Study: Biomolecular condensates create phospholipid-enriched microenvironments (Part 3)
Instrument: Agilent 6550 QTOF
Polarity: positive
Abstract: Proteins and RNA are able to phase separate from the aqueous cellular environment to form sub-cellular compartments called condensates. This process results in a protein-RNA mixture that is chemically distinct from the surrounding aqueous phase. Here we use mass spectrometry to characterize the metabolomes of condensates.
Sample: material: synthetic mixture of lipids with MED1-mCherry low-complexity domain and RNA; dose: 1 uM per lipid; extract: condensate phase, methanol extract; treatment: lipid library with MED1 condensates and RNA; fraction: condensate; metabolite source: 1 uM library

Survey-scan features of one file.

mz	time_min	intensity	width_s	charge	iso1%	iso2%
339.249	18.17	2.3e3	9	-	-	-
397.340	18.17	2.1e3	5	-	-	-
385.338	18.17	2.1e3	9	-	-	-
455.063	18.18	3.8e3	61	-	-	-
775.059	18.18	3.0e3	34	-	-	-
361.197	18.18	2.8e3	80	-	-	-
266.915	18.18	2.4e3	39	-	-	-
420.244	18.18	2.3e3	11	-	-	-
327.254	18.20	9.7e3	134	-	-	-
387.075	18.20	7.0e3	79	-	-	-
291.265	18.20	6.8e3	9	-	-	-
305.246	18.20	4.2e3	88	-	-	-
189.000	18.20	3.2e3	48	-	-	-
226.188	18.20	2.8e3	20	-	-	-
278.263	18.20	2.8e3	8	-	-	-
220.934	18.20	2.8e3	37	-	-	-
323.155	18.20	2.6e3	9	-	-	-
106.996	18.20	2.5e3	9	-	-	-
313.236	18.22	1.2e4	85	-	-	-
233.079	18.22	7.3e3	104	-	-	-
144.985	18.22	4.9e3	61	-	-	-
254.982	18.22	2.9e3	46	-	-	-
264.243	18.22	2.8e3	30	-	-	-
319.261	18.22	2.7e3	68	-	-	-
171.102	18.22	2.3e3	27	-	-	-
193.085	18.22	1.9e3	5	-	-	-
332.185	18.23	1.2e4	124	-	-	-
437.153	18.23	5.5e3	66	-	-	-
321.275	18.23	2.8e3	50	-	-	-
151.098	18.23	2.2e3	19	-	-	-
345.240	18.23	2.1e3	6	-	-	-
360.906	18.23	1.9e3	25	-	-	-
177.014	18.25	2.2e4	88	-	-	-
81.031	18.25	1.2e4	113	-	-	-
244.934	18.25	1.1e4	87	-	-	-
302.147	18.25	7.5e3	97	-	-	-
374.063	18.25	5.9e3	81	-	-	-
375.215	18.25	3.6e3	87	-	-	-
327.290	18.25	3.3e3	13	-	-	-
598.955	18.25	2.9e3	58	-	-	-
361.161	18.25	2.8e3	11	-	-	-
218.937	18.27	2.2e4	88	-	-	-
278.903	18.27	7.8e3	96	-	-	-
301.213	18.27	5.8e3	78	-	-	-
286.209	18.27	3.2e3	58	-	-	-
179.106	18.27	2.6e3	14	-	-	-
218.140	18.27	2.4e3	11	-	-	-
419.241	18.28	6.3e3	85	-	-	-
257.114	18.28	3.3e3	59	-	-	-
195.066	18.28	3.0e3	63	-	-	-
365.255	18.28	2.8e3	11	-	-	-
382.242	18.28	2.7e3	18	-	-	-
215.163	18.28	2.4e3	21	-	-	-
294.950	18.28	2.2e3	8	-	-	-
248.134	18.30	1.8e4	116	-	-	-
576.973	18.30	3.8e3	62	-	-	-
314.240	18.30	3.2e3	29	-	-	-
341.241	18.30	2.8e3	7	-	-	-
148.999	18.30	2.6e3	52	-	-	-
107.049	18.30	2.2e3	16	-	-	-
688.135	18.30	1.6e3	5	-	-	-
303.157	18.32	4.3e3	89	-	-	-
289.249	18.32	4.2e3	14	-	-	-
217.082	18.32	3.5e3	88	-	-	-
259.194	18.32	3.3e3	11	-	-	-
335.128	18.33	6.1e3	90	-	-	-
217.105	18.33	3.5e3	21	-	-	-
141.065	18.33	3.2e3	68	-	-	-
250.186	18.33	2.7e3	41	-	-	-
162.941	18.33	2.4e3	29	-	-	-
281.137	18.35	5.3e3	96	-	-	-
255.194	18.35	4.9e3	100	-	-	-
299.256	18.35	4.6e3	22	-	-	-
254.159	18.35	2.8e3	16	-	-	-
185.117	18.35	2.7e3	30	-	-	-
241.106	18.35	2.2e3	8	-	-	-
301.142	18.37	3.6e4	117	-	-	-
316.161	18.37	1.8e4	110	-	-	-
263.199	18.37	5.5e3	98	-	-	-
711.408	18.37	4.8e3	82	1	37	-
323.257	18.37	3.4e3	83	-	-	-
227.128	18.37	3.0e3	5	-	-	-
175.110	18.37	2.7e3	7	-	-	-
400.254	18.37	2.2e3	19	-	-	-
715.489	18.38	8.5e3	122	-	-	-
305.172	18.38	8.2e3	94	-	-	-
341.272	18.38	5.7e3	53	-	-	-
275.164	18.38	3.7e3	7	-	-	-
415.245	18.38	2.4e3	11	-	-	-
350.195	18.38	2.0e3	11	-	-	-
261.183	18.38	1.9e3	8	-	-	-
291.157	18.40	2.1e4	104	-	-	-
285.206	18.40	1.2e4	140	-	-	-
687.132	18.40	5.8e3	106	-	-	-
259.200	18.40	4.7e3	16	-	-	-
346.171	18.40	2.9e3	24	-	-	-
411.360	18.40	2.3e3	14	-	-	-
241.144	18.40	2.2e3	30	-	-	-
280.256	18.40	2.0e3	8	-	-	-
636.941	18.40	1.9e3	7	-	-	-
297.240	18.42	1.1e4	126	1	26	-
352.081	18.42	1.1e4	115	-	-	-
411.286	18.42	6.2e3	113	-	-	-
680.422	18.42	6.0e3	87	-	-	-
297.278	18.42	3.8e3	93	-	-	-
300.221	18.42	2.9e3	10	-	-	-
232.155	18.42	2.9e3	28	-	-	-
344.218	18.42	2.8e3	20	-	-	-
181.085	18.42	2.8e3	19	-	-	-
363.287	18.42	2.6e3	76	-	-	-
280.205	18.42	2.6e3	8	-	-	-
289.141	18.43	9.6e3	103	-	-	-
285.108	18.43	3.0e3	72	-	-	-
349.233	18.43	2.9e3	80	-	-	-
210.156	18.43	2.8e3	32	-	-	-
775.059	18.43	2.6e3	13	-	-	-
314.270	18.43	2.5e3	27	-	-	-
554.991	18.43	2.1e3	19	-	-	-
365.094	18.45	1.4e4	147	1	17	-
709.114	18.45	5.6e3	83	-	-	-
258.949	18.45	4.9e3	77	-	-	-
229.143	18.45	4.3e3	89	-	-	-
367.257	18.45	4.3e3	13	-	-	-
285.133	18.45	2.8e3	30	-	-	-
357.237	18.45	2.7e3	24	-	-	-
281.173	18.47	8.0e3	111	-	-	-
251.163	18.47	4.9e3	96	-	-	-
207.100	18.47	3.2e3	86	-	-	-
123.080	18.47	2.7e3	59	-	-	-
278.261	18.47	2.7e3	20	-	-	-
220.934	18.47	2.6e3	5	-	-	-
275.197	18.47	2.6e3	12	-	-	-
212.175	18.47	2.5e3	13	-	-	-
193.084	18.47	2.3e3	9	-	-	-
205.045	18.47	1.9e3	7	-	-	-
658.963	18.47	1.9e3	15	-	-	-
95.085	18.48	4.1e3	90	-	-	-
197.080	18.48	3.9e3	56	-	-	-
349.163	18.48	3.8e3	8	-	-	-
364.182	18.48	3.3e3	80	-	-	-
198.984	18.48	2.8e3	29	-	-	-
308.186	18.48	1.8e3	8	-	-	-
278.146	18.50	4.7e3	68	-	-	-
261.145	18.50	4.1e3	77	-	-	-
287.231	18.50	4.1e3	18	-	-	-
289.245	18.50	3.7e3	8	-	-	-
273.177	18.50	3.6e3	21	-	-	-
257.116	18.50	3.1e3	15	-	-	-
257.075	18.50	2.3e3	19	-	-	-
197.117	18.50	2.2e3	12	-	-	-
249.145	18.52	6.2e3	95	-	-	-
195.102	18.52	5.4e3	101	-	-	-
696.101	18.52	4.2e3	96	-	-	-
371.318	18.52	4.0e3	71	-	-	-
391.210	18.52	3.9e3	81	-	-	-
323.218	18.52	3.8e3	87	-	-	-
256.192	18.52	3.4e3	86	-	-	-
245.079	18.52	3.1e3	46	-	-	-
345.237	18.52	2.9e3	80	-	-	-
253.216	18.52	2.9e3	83	-	-	-
157.085	18.52	2.5e3	9	-	-	-
451.316	18.52	2.4e3	57	-	-	-
748.483	18.52	2.3e3	35	-	-	-
243.165	18.52	2.1e3	7	-	-	-
256.264	18.52	1.8e3	6	-	-	-
363.178	18.53	1.3e4	117	-	-	-
176.139	18.53	9.3e3	123	-	-	-
299.224	18.53	7.9e3	33	-	-	-
285.241	18.53	4.5e3	20	-	-	-
313.274	18.53	4.4e3	34	-	-	-
275.126	18.53	4.3e3	60	-	-	-
287.197	18.53	3.7e3	54	-	-	-
232.156	18.53	3.7e3	4	-	-	-
211.170	18.53	3.1e3	31	-	-	-
230.176	18.53	3.0e3	18	-	-	-
223.095	18.55	8.7e3	118	-	-	-
321.204	18.55	3.5e3	73	-	-	-
253.106	18.55	3.4e3	35	-	-	-
537.023	18.55	2.6e3	17	-	-	-
257.113	18.55	2.2e3	14	-	-	-
199.097	18.55	2.1e3	13	-	-	-
317.172	18.57	2.2e4	112	-	-	-
310.237	18.57	8.2e3	9	-	-	-
307.299	18.57	7.6e3	71	-	-	-
143.081	18.57	4.1e3	89	-	-	-
386.263	18.57	3.3e3	16	-	-	-
181.122	18.57	2.9e3	13	-	-	-
266.257	18.57	2.6e3	8	-	-	-
111.090	18.57	2.5e3	24	-	-	-
292.274	18.57	2.2e3	16	-	-	-
1031.152	18.57	2.0e3	8	-	-	-
679.418	18.58	1.3e4	85	-	-	-
209.079	18.58	1.3e4	122	-	-	-
265.106	18.58	5.6e3	91	-	-	-
184.144	18.58	4.2e3	65	-	-	-
289.106	18.58	4.0e3	83	-	-	-
288.158	18.58	4.0e3	83	-	-	-
365.259	18.58	2.9e3	9	-	-	-
413.191	18.58	2.9e3	71	-	-	-
292.230	18.58	1.9e3	7	-	-	-
277.144	18.60	1.8e4	96	-	-	-
279.268	18.60	5.1e3	57	-	-	-
257.210	18.60	3.4e3	85	-	-	-
357.311	18.60	3.0e3	40	-	-	-
245.187	18.60	2.9e3	55	-	-	-
289.215	18.60	2.7e3	10	-	-	-
373.267	18.60	2.1e3	24	-	-	-
220.934	18.60	2.0e3	7	-	-	-
643.169	18.60	1.7e3	7	-	-	-
119.087	18.61	9.5e3	65	-	-	-
251.127	18.61	5.5e3	108	-	-	-
264.196	18.61	4.6e3	90	-	-	-
213.112	18.61	3.8e3	88	-	-	-
271.200	18.61	3.5e3	31	-	-	-
385.132	18.61	3.1e3	15	-	-	-
280.202	18.61	3.1e3	21	-	-	-
449.339	18.61	3.0e3	83	-	-	-
322.295	18.61	2.9e3	19	-	-	-
314.238	18.61	2.9e3	12	-	-	-
270.174	18.61	2.2e3	10	-	-	-
241.107	18.61	2.1e3	13	-	-	-
331.188	18.63	1.4e4	112	-	-	-
304.900	18.63	5.1e3	68	-	-	-
318.176	18.63	5.0e3	61	-	-	-
716.492	18.63	4.7e3	95	-	-	-
183.101	18.63	3.9e3	68	-	-	-
264.245	18.63	3.4e3	30	-	-	-
275.236	18.63	3.4e3	30	-	-	-
675.466	18.63	2.8e3	25	-	-	-
487.303	18.63	2.7e3	28	-	-	-
340.082	18.63	2.7e3	28	-	-	-
217.121	18.63	2.4e3	8	-	-	-
427.354	18.63	2.2e3	10	-	-	-
269.209	18.65	1.1e4	146	-	-	-
331.151	18.65	8.2e3	106	-	-	-
255.158	18.65	6.4e3	76	-	-	-
167.106	18.65	3.4e3	38	-	-	-
239.090	18.65	3.1e3	25	-	-	-
211.132	18.65	3.0e3	21	-	-	-
413.336	18.65	2.6e3	57	-	-	-
198.985	18.65	1.9e3	5	-	-	-
231.095	18.65	1.8e3	7	-	-	-
335.180	18.66	1.2e4	77	-	-	-
359.184	18.66	5.2e3	32	-	-	-
282.279	18.66	4.0e3	68	-	-	-
363.252	18.66	3.3e3	87	-	-	-
295.261	18.66	2.4e3	17	-	-	-
115.086	18.66	2.2e3	12	-	-	-
377.302	18.66	2.1e3	5	-	-	-
106.086	18.68	2.2e4	27	-	-	-
267.158	18.68	9.7e3	209	-	-	-
280.162	18.68	7.2e3	109	-	-	-
199.172	18.68	5.9e3	107	-	-	-
747.479	18.68	5.3e3	63	-	-	-
165.091	18.68	4.9e3	63	-	-	-
193.122	18.68	3.3e3	46	-	-	-
399.318	18.68	2.9e3	50	-	-	-
102.091	18.68	2.6e3	5	-	-	-
215.164	18.68	2.5e3	18	-	-	-
397.267	18.68	2.4e3	9	-	-	-
301.251	18.68	2.3e3	13	-	-	-
266.180	18.68	2.0e3	11	-	-	-
291.230	18.70	5.8e3	103	-	-	-
232.155	18.70	3.3e3	8	-	-	-
233.190	18.70	3.3e3	33	-	-	-
309.279	18.70	3.0e3	30	-	-	-
229.180	18.71	4.2e3	34	-	-	-
204.121	18.71	4.1e3	44	-	-	-
227.128	18.71	3.8e3	21	-	-	-
336.927	18.71	3.7e3	84	-	-	-
281.248	18.71	3.6e3	39	-	-	-
235.203	18.71	3.2e3	53	-	-	-
308.301	18.71	2.6e3	17	-	-	-
382.244	18.71	2.4e3	14	-	-	-
179.106	18.71	2.3e3	17	-	-	-
357.128	18.73	5.6e3	102	-	-	-
376.211	18.73	5.0e3	101	-	-	-
275.257	18.73	3.9e3	18	-	-	-
275.166	18.73	3.8e3	22	-	-	-
292.194	18.73	3.7e3	22	-	-	-
201.112	18.73	3.1e3	47	-	-	-
243.936	18.73	2.5e3	35	-	-	-
296.106	18.73	2.4e3	4	-	-	-
185.155	18.75	4.1e3	52	-	-	-
267.195	18.76	5.6e3	103	-	-	-
265.214	18.76	3.7e3	88	-	-	-
354.239	18.76	3.7e3	87	-	-	-
357.203	18.76	3.3e3	87	-	-	-
462.362	18.76	2.9e3	89	-	-	-
279.202	18.78	1.4e4	233	-	-	-
219.174	18.78	7.1e3	118	-	-	-
163.039	18.78	4.8e3	43	-	-	-
102.055	18.78	3.6e3	23	-	-	-
109.101	18.78	3.1e3	85	-	-	-
223.129	18.80	4.8e3	101	-	-	-
215.128	18.81	9.8e3	163	-	-	-
169.087	18.81	6.5e3	73	-	-	-
296.210	18.81	5.8e3	42	-	-	-
291.193	18.83	7.5e3	114	-	-	-
143.118	18.83	6.5e3	42	-	-	-
137.060	18.83	5.1e3	18	-	-	-
289.248	18.85	4.8e3	22	-	-	-
341.276	18.85	4.5e3	4	-	-	-
313.237	18.86	1.1e4	34	-	-	-
213.185	18.86	7.1e3	70	-	-	-
309.170	18.86	7.0e3	78	-	-	-
322.914	18.86	6.9e3	85	-	-	-
191.107	18.86	4.6e3	23	-	-	-
210.120	18.86	4.3e3	57	-	-	-
211.095	18.88	5.0e3	58	-	-	-
238.143	18.88	4.7e3	41	-	-	-
358.223	18.88	4.6e3	96	-	-	-
313.145	18.90	5.1e3	57	-	-	-
198.159	18.91	7.6e3	91	-	-	-
205.159	18.91	4.9e3	53	-	-	-
412.281	18.93	9.8e3	85	-	-	-
342.227	18.93	8.4e3	80	-	-	-
163.075	18.93	6.1e3	39	-	-	-
261.242	18.93	6.1e3	109	-	-	-
338.342	18.93	5.5e3	85	-	-	-
239.126	18.95	6.8e3	118	-	-	-
296.213	18.95	6.4e3	6	-	-	-
205.086	18.96	7.6e3	127	-	-	-
236.172	18.98	6.0e3	107	-	-	-
171.138	18.98	5.5e3	47	-	-	-
269.247	19.00	7.4e3	68	-	-	-
121.051	19.01	9.2e3	143	-	-	-
269.174	19.01	8.0e3	40	-	-	-
303.198	19.03	7.3e3	78	-	-	-
345.117	19.05	1.9e4	85	-	-	-
177.088	19.05	9.0e3	33	-	-	-
341.199	19.06	6.7e3	52	-	-	-
368.096	19.08	6.9e3	131	-	-	-
379.182	19.11	1.2e4	88	-	-	-
285.171	19.11	7.2e3	117	-	-	-
255.232	19.14	7.7e3	75	-	-	-
249.184	19.16	9.6e3	179	-	-	-
189.088	19.16	7.7e3	20	-	-	-
309.042	19.19	1.0e4	147	-	-	-
328.112	19.24	1.9e4	87	-	-	-
407.073	19.26	1.0e4	65	-	-	-
381.239	19.26	9.7e3	150	-	-	-
323.185	19.28	8.0e3	145	-	-	-
189.087	19.29	7.9e3	11	-	-	-
227.201	19.39	7.5e3	179	-	-	-
342.227	19.44	7.3e3	10	-	-	-
420.332	19.49	8.4e3	207	-	-	-
227.159	19.56	8.1e3	155	-	-	-
318.087	19.57	8.2e3	39	-	-	-
177.088	19.66	7.3e3	9	-	-	-
205.086	19.72	7.5e3	17	-	-	-
171.137	19.72	7.4e3	12	-	-	-
291.194	19.74	7.3e3	26	-	-	-
163.039	19.77	9.0e3	14	-	-	-
241.216	19.77	7.9e3	22	-	-	-
219.174	19.77	7.0e3	13	-	-	-
255.232	19.79	6.9e3	9	-	-	-
277.251	19.81	9.0e3	207	-	-	-
236.172	19.82	6.7e3	18	-	-	-
327.999	19.82	6.6e3	9	-	-	-
381.239	19.84	8.2e3	36	-	-	-
303.199	19.84	6.5e3	8	-	-	-
291.266	19.87	9.2e3	120	-	-	-
177.088	19.87	6.7e3	8	-	-	-
341.198	19.89	7.8e3	36	-	-	-
327.209	19.97	1.2e4	171	-	-	-
323.185	20.02	7.9e3	42	-	-	-
328.212	20.04	9.4e3	123	-	-	-
247.093	20.05	8.9e3	28	-	-	-
313.195	20.09	8.8e3	80	-	-	-
327.999	20.12	7.7e3	9	-	-	-
261.109	20.24	8.5e3	15	-	-	-
215.128	20.25	9.7e3	6	-	-	-
238.225	20.37	9.4e3	135	-	-	-
328.212	20.40	9.4e3	5	-	-	-
265.253	20.43	9.4e3	168	-	-	-
279.199	20.58	1.2e4	42	-	-	-
169.086	20.58	1.1e4	22	-	-	-
385.091	20.62	1.4e4	149	-	-	-
138.091	20.68	1.6e4	302	-	-	-
328.212	20.83	8.8e3	9	-	-	-
132.065	21.11	2.0e4	338	-	-	-
265.252	21.18	1.1e4	7	-	-	-
267.158	21.20	9.2e3	14	-	-	-
249.184	21.26	9.7e3	22	-	-	-
352.154	21.31	4.3e4	159	-	-	-
165.054	21.39	1.1e4	35	-	-	-
327.205	21.46	9.7e3	6	-	-	-
367.172	21.51	1.8e4	156	-	-	-
461.358	21.51	1.4e4	261	-	-	-
327.213	21.56	9.1e3	8	-	-	-
379.182	21.71	1.5e4	135	-	-	-
249.184	21.74	1.0e4	19	-	-	-
249.221	21.77	1.3e4	332	-	-	-
327.205	21.96	1.1e4	15	-	-	-
171.134	22.16	1.1e4	31	-	-	-
149.059	22.29	1.3e4	220	-	-	-
265.179	22.29	1.2e4	11	-	-	-
327.208	22.39	1.2e4	9	-	-	-
249.220	22.42	1.2e4	31	-	-	-
